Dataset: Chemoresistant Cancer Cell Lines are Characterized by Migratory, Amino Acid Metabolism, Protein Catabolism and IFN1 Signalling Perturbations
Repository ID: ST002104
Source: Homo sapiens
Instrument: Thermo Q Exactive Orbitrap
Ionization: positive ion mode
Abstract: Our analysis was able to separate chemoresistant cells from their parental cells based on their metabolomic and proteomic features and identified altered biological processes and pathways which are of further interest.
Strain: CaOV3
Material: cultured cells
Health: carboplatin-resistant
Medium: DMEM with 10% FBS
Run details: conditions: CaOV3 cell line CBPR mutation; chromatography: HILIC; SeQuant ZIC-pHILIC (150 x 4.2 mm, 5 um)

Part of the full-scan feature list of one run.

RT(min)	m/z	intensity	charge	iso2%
15.51	782.4414	4.2e6	-	-
15.51	93.0572	2.8e6	1	-
15.51	125.0472	2.2e6	-	-
15.51	960.3094	1.1e6	-	-
15.51	124.0394	1.0e6	-	-
15.51	806.4664	1.0e6	-	-
15.51	946.4061	9.8e5	-	-
15.53	550.6088	4.8e6	-	-
15.53	119.0605	1.6e6	-	-
15.53	778.5221	1.3e6	-	-
15.53	953.3562	1.1e6	-	-
15.53	838.4011	9.6e5	-	-
15.54	151.0867	2.7e6	-	-
15.54	778.4459	1.9e6	-	-
15.54	956.3153	1.6e6	-	-
15.54	320.7703	1.3e6	-	-
15.54	948.4034	1.2e6	-	-
15.54	662.5305	9.4e5	-	-
15.54	92.0495	9.0e5	-	-
15.54	898.3557	8.7e5	-	-
15.56	137.0853	5.2e6	-	-
15.56	514.6795	2.5e6	-	-
15.56	100.1122	1.5e6	-	-
15.58	137.0510	4.7e6	-	-
15.58	137.0936	1.8e6	-	-
15.58	135.0031	1.2e6	-	-
15.58	690.5505	9.8e5	-	-
15.59	576.6311	1.3e6	-	-
15.59	682.6432	1.2e6	-	-
15.59	512.6826	1.2e6	-	-
15.59	528.6476	9.3e5	-	-
15.59	448.7634	9.1e5	-	-
15.59	341.2628	8.7e5	-	-
15.61	566.7273	2.5e6	-	-
15.61	410.7333	2.2e6	-	-
15.61	403.8172	1.3e6	-	-
15.61	562.6845	9.9e5	-	-
15.61	596.6630	9.6e5	-	-
15.61	596.6169	9.1e5	-	-
15.61	424.7379	8.9e5	-	-
15.61	824.5823	8.7e5	-	-
15.62	366.8265	2.7e6	-	-
15.62	508.7696	2.3e6	-	-
15.62	444.7702	1.9e6	-	-
15.62	137.1114	1.8e6	-	-
15.62	624.6853	1.8e6	-	-
15.62	568.7244	1.7e6	-	-
15.62	564.7287	1.5e6	-	-
15.62	343.8618	1.5e6	-	-
15.62	504.7267	1.5e6	-	-
15.62	510.7661	1.5e6	-	-
15.62	626.6820	1.4e6	-	-
15.62	850.6055	1.3e6	-	-
15.62	502.7292	1.2e6	-	-
15.62	588.7086	1.1e6	-	-
15.62	404.7747	1.1e6	-	-
15.62	460.7387	1.0e6	-	-
15.62	684.6405	1.0e6	-	-
15.62	590.7061	1.0e6	-	-
15.62	708.6667	9.9e5	-	-
15.62	826.5809	9.7e5	-	-
15.62	710.6634	9.1e5	-	-
15.62	852.6012	8.8e5	-	-
15.64	342.8216	3.3e6	-	-
15.64	386.8117	3.2e6	-	-
15.64	450.8096	3.1e6	-	-
15.64	227.9447	2.9e6	-	-
15.64	388.8087	2.9e6	-	-
15.64	306.8711	2.6e6	-	-
15.64	592.7498	2.5e6	-	-
15.64	446.7674	2.4e6	-	-
15.64	285.9030	2.3e6	-	-
15.64	532.7948	2.3e6	-	-
15.64	470.7944	2.3e6	-	-
15.64	650.7092	2.2e6	-	-
15.64	130.0499	2.1e6	-	-
15.64	402.7773	2.0e6	-	-
15.64	676.7327	2.0e6	-	-
15.64	506.7720	1.8e6	-	-
15.64	308.8682	1.6e6	-	-
15.64	468.7504	1.6e6	-	-
15.64	590.7530	1.6e6	-	-
15.64	287.9002	1.6e6	-	-
15.64	248.8651	1.6e6	-	-
15.64	530.7507	1.5e6	-	-
15.64	345.8583	1.5e6	-	-
15.64	400.7809	1.4e6	-	-
15.64	792.6482	1.4e6	-	-
15.64	734.6901	1.4e6	-	-
15.64	902.6546	1.3e6	-	-
15.64	652.7066	1.3e6	-	-
15.64	876.6311	1.2e6	-	-
15.64	452.8071	1.2e6	-	-
15.64	528.7528	1.2e6	-	-
15.64	648.7115	1.1e6	-	-
15.64	346.8161	1.1e6	-	-
15.64	288.8575	1.0e6	-	-
15.64	736.6880	1.0e6	-	-
15.64	794.6411	9.9e5	-	-
15.64	462.7334	9.3e5	-	-
15.64	536.7897	9.1e5	-	-
15.64	962.6087	8.7e5	-	-
15.64	612.7334	8.6e5	-	-
15.64	878.6243	8.6e5	-	-
15.65	188.9094	5.2e6	-	-
15.65	352.8319	4.3e6	-	-
15.65	330.8503	3.9e6	-	-
15.65	408.7933	3.0e6	-	-
15.65	390.8534	2.9e6	-	-
15.65	448.8126	2.8e6	-	-
15.65	410.7904	2.8e6	-	-
15.65	344.8187	2.8e6	-	-
15.65	248.9125	2.7e6	-	-
15.65	618.7742	2.4e6	-	-
15.65	616.7762	2.4e6	-	-
15.65	206.0555	2.3e6	-	-
15.65	534.7920	2.2e6	-	-
15.65	146.1653	2.2e6	-	-
15.65	640.7558	2.0e6	-	-
15.65	472.7913	1.9e6	-	-
15.65	392.8505	1.8e6	-	-
15.65	700.7599	1.6e6	-	-
15.65	760.7143	1.6e6	-	-
15.65	399.1446	1.5e6	-	-
15.65	556.7738	1.4e6	-	-
15.65	554.7769	1.4e6	-	-
15.65	784.7406	1.4e6	-	-
15.65	674.7340	1.3e6	-	-
15.65	844.6960	1.3e6	-	-
15.65	594.7477	1.3e6	-	-
15.65	466.7525	1.2e6	-	-
15.65	818.6741	1.1e6	-	-
15.65	198.0852	1.0e6	-	-
15.65	904.6529	9.9e5	-	-
15.65	758.7175	9.4e5	-	-
15.65	672.6903	9.4e5	-	-
15.65	412.7888	8.7e5	-	-
15.67	474.8363	4.4e6	-	-
15.67	476.8332	3.6e6	-	-
15.67	412.8354	3.2e6	-	-
15.67	642.8006	3.2e6	-	-
15.67	390.8276	3.1e6	-	-
15.67	496.8199	3.1e6	-	-
15.67	414.8327	2.2e6	-	-
15.67	560.8153	2.1e6	-	-
15.67	456.7995	2.1e6	-	-
15.67	644.7975	2.0e6	-	-
15.67	580.8006	2.0e6	-	-
15.67	434.8176	1.9e6	-	-
15.67	392.8244	1.9e6	-	-
15.67	498.8173	1.9e6	-	-
15.67	702.7563	1.6e6	-	-
15.67	458.7963	1.5e6	-	-
15.67	334.8913	1.5e6	-	-
15.67	786.7376	1.4e6	-	-
15.67	582.7977	1.3e6	-	-
15.67	638.7588	1.3e6	-	-
15.67	436.8147	1.2e6	-	-
15.67	870.7186	1.2e6	-	-
15.67	868.7231	1.2e6	-	-
15.67	229.9414	9.8e5	-	-
15.67	448.7861	9.2e5	-	-
15.67	450.7830	8.9e5	-	-
15.67	722.7402	8.7e5	-	-
15.67	250.9095	8.6e5	-	-
15.68	332.8947	4.9e6	-	-
15.68	438.8594	4.6e6	-	-
15.68	416.8773	3.7e6	-	-
15.68	558.8177	3.3e6	-	-
15.68	272.8914	3.0e6	-	-
15.68	664.7824	3.0e6	-	-
15.68	356.8735	2.8e6	-	-
15.68	267.9370	2.2e6	-	-
15.68	810.7661	2.1e6	-	-
15.68	378.8556	1.8e6	-	-
15.68	333.9091	1.7e6	-	-
15.68	726.7831	1.6e6	-	-
15.68	666.7792	1.6e6	-	-
15.68	894.7451	1.6e6	-	-
15.68	812.7604	1.3e6	-	-
15.68	418.8741	1.2e6	-	-
15.68	980.7286	1.2e6	-	-
15.68	728.7804	1.1e6	-	-
15.68	748.7648	1.1e6	-	-
15.68	954.7004	1.0e6	-	-
15.68	750.7601	9.9e5	-	-
15.68	373.9008	9.5e5	-	-
15.68	518.7995	9.3e5	-	-
15.68	832.7474	8.9e5	-	-
15.70	584.8419	4.7e6	1	40
15.70	376.8586	4.6e6	-	-
15.70	522.8420	4.6e6	-	-
15.70	668.8242	4.5e6	-	-
15.70	606.8241	4.4e6	-	-
15.70	690.8052	3.4e6	-	-
15.70	460.8411	3.2e6	-	-
15.70	400.8373	2.5e6	-	-
15.70	334.8659	2.3e6	-	-
15.70	120.0033	2.3e6	-	-
15.70	858.7696	2.3e6	-	-
15.70	438.8329	2.0e6	-	-
15.70	524.8399	2.0e6	-	-
15.70	323.9186	1.9e6	-	-
15.70	283.9262	1.8e6	-	-
15.70	367.9087	1.8e6	-	-
15.70	544.8263	1.7e6	-	-
15.70	608.8222	1.6e6	-	-
15.70	670.8219	1.6e6	-	-
15.70	440.8571	1.6e6	-	-
15.70	978.7279	1.5e6	-	-
15.70	341.8857	1.3e6	-	-
15.70	692.8007	1.2e6	-	-
15.70	235.9217	1.1e6	-	-
15.70	754.8023	1.1e6	-	-
15.70	177.9621	1.1e6	-	-
15.70	655.8332	1.0e6	-	-
15.70	462.8386	1.0e6	-	-
15.70	566.8050	9.9e5	-	-
15.70	776.7893	9.4e5	-	-
15.70	217.9545	8.7e5	-	-
15.70	482.8232	8.6e5	-	-
15.71	836.7870	2.9e6	-	-
15.71	752.8050	2.8e6	-	-
15.71	774.7875	2.6e6	-	-
15.71	920.7703	1.9e6	-	-
15.71	1004.7539	1.9e6	-	-
15.71	628.8057	1.7e6	-	-
15.71	504.8054	1.6e6	-	-
15.71	513.8915	1.6e6	-	-
15.71	389.8903	1.5e6	-	-
15.71	703.8376	1.4e6	-	-
15.71	838.7852	1.3e6	-	-
15.71	1088.7377	1.3e6	-	-
15.71	942.7518	1.2e6	-	-
15.71	429.8829	1.1e6	-	-
15.71	619.8537	1.1e6	-	-
15.71	1110.7177	1.1e6	-	-
15.71	597.8737	1.1e6	-	-
15.71	1026.7305	1.0e6	-	-
15.71	451.8913	1.0e6	-	-
15.71	787.8116	1.0e6	-	-
15.71	535.8757	9.8e5	-	-
15.71	955.7757	9.3e5	-	-
15.71	495.8552	9.2e5	-	-
15.71	796.7705	9.1e5	-	-
15.71	1006.7466	8.7e5	-	-
15.73	275.9506	3.9e6	-	-
15.73	176.1032	2.8e6	-	-
15.73	381.9130	2.5e6	-	-
15.73	315.9424	2.2e6	-	-
15.73	589.8979	1.8e6	-	-
15.73	443.9147	1.5e6	-	-
15.73	681.8553	1.3e6	-	-
15.73	933.8018	1.1e6	-	-
15.73	337.9505	9.7e5	-	-
15.73	505.9155	9.4e5	-	-
15.73	871.7943	8.9e5	-	-
15.74	359.9335	1.3e6	-	-
15.74	543.8609	1.2e6	-	-
15.74	849.8188	1.2e6	-	-
15.74	128.9143	1.1e6	-	-
15.74	765.8362	1.0e6	-	-
15.76	437.8956	4.3e6	-	-
15.76	707.8791	3.9e6	-	-
15.76	371.9245	3.9e6	-	-
15.76	309.9500	3.2e6	-	-
15.76	791.8620	3.1e6	-	-
15.76	225.9675	2.9e6	-	-
15.76	455.9328	2.4e6	-	-
15.76	415.9138	2.2e6	-	-
15.76	959.8262	1.8e6	-	-
15.76	1065.7894	1.6e6	-	-
15.76	754.3447	1.3e6	-	-
15.76	159.0765	1.0e6	-	-
15.76	137.0310	8.9e5	-	-
15.77	393.9322	5.4e6	-	-
15.77	729.8611	4.3e6	-	-
15.77	561.8968	4.1e6	-	-
15.77	645.8790	4.0e6	-	-
15.77	897.8272	2.7e6	-	-
15.77	128.9437	2.6e6	-	-
15.77	128.9383	2.4e6	-	-
15.77	499.8968	2.3e6	-	-
15.77	477.8857	2.1e6	-	-
15.77	875.8442	2.1e6	-	-
15.77	712.3539	1.8e6	-	-
15.77	1127.7960	1.5e6	-	-
15.77	583.8823	1.4e6	-	-
15.77	628.3717	1.3e6	-	-
15.79	813.8435	3.6e6	1	-
15.79	623.8972	3.5e6	-	-
15.79	128.9728	2.2e6	-	-
15.79	667.8617	1.9e6	-	-
15.79	807.3268	1.8e6	-	-
15.79	1043.8095	1.7e6	-	-
15.79	751.8419	1.3e6	-	-
15.79	1233.7530	1.2e6	-	-
15.79	639.3634	1.2e6	-	-
15.79	487.8715	1.1e6	-	-
15.79	298.9227	1.1e6	-	-
15.79	796.3353	1.1e6	-	-
15.79	277.9601	9.8e5	-	-
15.80	477.9181	2.4e6	-	-
15.80	981.8102	1.7e6	-	-
15.80	401.9608	1.5e6	-	-
15.80	1149.7748	1.5e6	-	-
15.80	681.3540	1.4e6	-	-
15.80	765.3356	1.3e6	-	-
15.80	922.3105	1.3e6	-	-
15.80	835.8253	1.1e6	-	-
15.80	597.3723	9.3e5	-	-
15.80	790.3228	9.2e5	-	-
15.80	734.3356	8.9e5	-	-
15.82	208.9386	3.7e6	-	-
15.82	171.9959	3.5e6	-	-
15.82	361.9422	2.8e6	-	-
15.82	423.9425	2.1e6	-	-
15.82	190.0064	1.6e6	-	-
15.82	653.9074	1.5e6	-	-
15.82	723.3447	1.4e6	-	-
15.82	485.9438	1.4e6	-	-
15.82	891.3093	1.3e6	-	-
15.82	880.3173	1.2e6	-	-
15.82	838.3275	1.1e6	-	-
15.82	975.2882	9.4e5	-	-
15.82	989.8353	9.3e5	-	-
15.83	255.9781	4.1e6	-	-
15.83	150.0140	3.4e6	-	-
15.83	295.9706	2.5e6	-	-
15.83	569.9252	2.4e6	-	-
15.83	591.9077	1.6e6	-	-
15.83	737.8902	1.5e6	-	-
15.83	863.8173	1.4e6	-	-
15.83	933.3029	1.2e6	-	-
15.83	821.8715	1.1e6	-	-
15.83	467.9072	1.0e6	-	-
15.83	1073.8180	8.7e5	-	-
15.85	849.3172	1.3e6	-	-
15.85	670.3638	1.2e6	-	-
15.85	759.8715	1.1e6	-	-
15.85	818.3179	8.9e5	-	-
15.85	1032.7719	8.9e5	-	-
15.86	339.9604	2.7e6	-	-
15.86	675.8889	1.4e6	-	-
15.86	317.9784	1.2e6	-	-
15.86	843.8524	1.1e6	-	-
15.86	507.9260	1.1e6	-	-
15.86	236.9219	9.7e5	-	-
15.88	780.3411	1.1e6	2	-
15.89	738.8119	5.6e6	-	-
15.89	130.9579	2.7e6	-	-
15.89	695.8515	1.8e6	1	-
15.89	319.9037	1.8e6	-	-
15.89	611.8700	1.7e6	-	-
15.89	636.7924	1.7e6	-	-
15.89	147.9983	1.3e6	-	-
15.89	947.7973	1.2e6	-	-
15.89	905.8532	9.9e5	-	-
15.91	1114.7601	5.1e6	-	-
15.91	822.7939	4.3e6	-	-
15.91	698.7943	2.2e6	-	-
15.91	381.9044	1.7e6	-	-
15.91	895.7845	1.5e6	-	-
15.91	832.3142	9.4e5	-	-
15.92	747.8301	3.3e6	-	-
15.92	842.8022	3.1e6	-	-
15.92	853.7926	2.4e6	-	-
15.92	128.9614	2.2e6	-	-
15.92	801.8150	1.9e6	-	-
15.92	1158.7237	1.7e6	-	-
15.92	760.7925	1.6e6	-	-
15.92	154.9468	1.6e6	-	-
15.92	214.0147	1.4e6	-	-
15.92	885.2953	1.1e6	-	-
15.92	146.0272	1.1e6	-	-
15.92	579.8660	9.2e5	-	-
15.94	552.8095	3.6e6	-	-
15.94	128.9637	2.5e6	-	-
15.94	990.7579	2.2e6	-	-
15.94	769.8104	1.8e6	-	-
15.94	1242.7030	1.5e6	-	-
15.94	398.8851	1.2e6	-	-
15.94	1083.7566	1.0e6	-	-
15.94	314.9030	9.0e5	-	-
15.95	508.8469	4.4e6	-	-
15.95	592.8336	3.4e6	-	-
15.95	486.8384	2.9e6	-	-
15.95	1074.7398	2.2e6	-	-
15.95	915.7946	2.2e6	-	-
15.95	1178.7350	1.3e6	-	-
15.95	550.8705	1.1e6	-	-
15.95	843.3036	1.0e6	-	-
15.95	170.9503	1.0e6	-	-
15.95	748.3309	9.9e5	-	-
15.97	758.8197	3.6e6	-	-
15.97	926.7858	2.7e6	-	-
15.97	1198.7427	1.9e6	-	-
15.97	685.8293	1.9e6	-	-
15.97	528.8885	1.9e6	-	-
15.97	132.0768	1.6e6	-	-
